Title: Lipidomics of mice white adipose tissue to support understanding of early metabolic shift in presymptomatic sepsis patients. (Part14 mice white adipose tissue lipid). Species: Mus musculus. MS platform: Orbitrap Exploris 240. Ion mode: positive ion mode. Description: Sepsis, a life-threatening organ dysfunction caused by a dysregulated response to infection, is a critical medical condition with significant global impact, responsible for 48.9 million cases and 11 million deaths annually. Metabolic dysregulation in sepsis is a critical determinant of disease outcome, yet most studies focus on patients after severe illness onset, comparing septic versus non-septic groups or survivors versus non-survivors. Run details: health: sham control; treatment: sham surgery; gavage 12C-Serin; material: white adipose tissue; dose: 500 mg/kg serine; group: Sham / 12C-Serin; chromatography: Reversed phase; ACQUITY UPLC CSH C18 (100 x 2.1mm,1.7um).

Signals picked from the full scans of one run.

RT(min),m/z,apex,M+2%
13.56,684.203,3.3e5,-
13.56,540.447,2.6e5,-
13.56,297.082,2.3e5,-
13.56,338.342,2.2e5,-
13.56,1444.260,2.1e5,-
13.57,1007.166,1.5e6,-
13.57,1008.357,1.4e6,80
13.57,989.189,1.3e6,-
13.57,992.190,9.6e5,-
13.57,730.575,4.9e5,-
13.57,537.535,2.8e5,-
13.57,768.074,2.8e5,-
13.57,484.384,2.5e5,-
13.58,892.298,1.5e6,-
13.58,650.573,1.2e6,-
13.59,893.298,1.5e6,-
13.59,701.409,6.3e5,-
13.61,1111.292,1.7e6,-
13.61,227.448,1.0e6,-
13.61,287.086,9.3e5,-
13.61,1371.364,8.0e5,-
13.61,429.089,6.7e5,-
13.61,1374.360,6.2e5,-
13.61,739.552,5.9e5,-
13.61,780.589,5.2e5,-
13.61,388.254,4.8e5,-
13.62,299.062,2.0e6,-
13.62,359.028,1.9e6,-
13.62,1148.461,1.7e6,-
13.62,355.070,1.7e6,-
13.62,1173.337,1.6e6,-
13.62,1150.157,1.4e6,-
13.62,1133.300,1.3e6,-
13.62,286.836,1.0e6,-
13.62,286.586,9.8e5,-
13.62,268.979,9.1e5,-
13.62,285.010,7.4e5,-
13.62,225.043,7.2e5,-
13.62,304.300,6.7e5,-
13.62,286.827,6.3e5,-
13.62,227.452,5.7e5,-
13.62,891.230,5.5e5,-
13.62,526.431,5.1e5,-
13.63,694.598,1.7e6,-
13.63,835.666,1.6e6,-
13.63,1197.220,1.5e6,-
13.63,1250.283,1.5e6,105
13.63,723.532,9.6e5,-
13.64,708.613,1.9e6,-
13.64,809.651,1.1e6,-
13.65,980.333,1.6e6,73
13.65,693.564,1.3e6,-
13.65,688.609,4.9e5,-
13.65,1298.341,4.7e5,-
13.66,628.588,9.6e5,-
13.66,569.514,9.0e5,-
13.66,659.484,8.0e5,-
13.66,682.486,6.3e5,-
13.66,1178.284,6.2e5,34
13.66,1118.225,6.0e5,-
13.66,1252.029,5.7e5,-
13.66,653.466,5.2e5,-
13.66,1120.223,4.2e5,-
13.66,998.288,3.4e5,-
13.66,1000.289,3.0e5,-
13.66,721.453,2.9e5,-
13.66,738.623,2.5e5,-
13.67,1163.283,6.9e5,72
13.67,1284.274,3.8e5,-
13.67,965.784,2.8e5,-
13.67,969.736,2.4e5,-
13.68,707.601,1.7e6,-
13.68,1132.274,1.4e6,-
13.68,698.593,2.9e5,-
13.68,636.556,2.7e5,-
13.68,676.473,2.0e5,-
13.68,274.274,1.9e5,-
13.69,1416.223,2.8e5,-
13.69,1224.249,2.0e5,-
13.69,754.655,1.8e5,-
13.70,1386.193,1.4e6,-
13.70,1442.255,1.3e6,-
13.70,1278.043,2.8e5,-
13.70,992.812,1.8e5,-
13.70,1344.335,1.6e5,-
13.71,313.274,1.8e6,-
13.71,641.587,1.2e6,-
13.71,668.618,1.2e6,-
13.71,679.483,7.0e5,-
13.71,1228.007,5.1e5,-
13.71,747.469,4.8e5,-
13.71,675.471,4.0e5,-
13.72,595.530,2.0e6,-
13.72,685.498,8.3e5,-
13.72,1174.285,3.0e5,-
13.72,1280.961,2.4e5,-
13.72,804.489,2.3e5,-
13.72,425.364,2.2e5,-
13.72,470.369,2.0e5,-
13.72,703.215,1.8e5,-
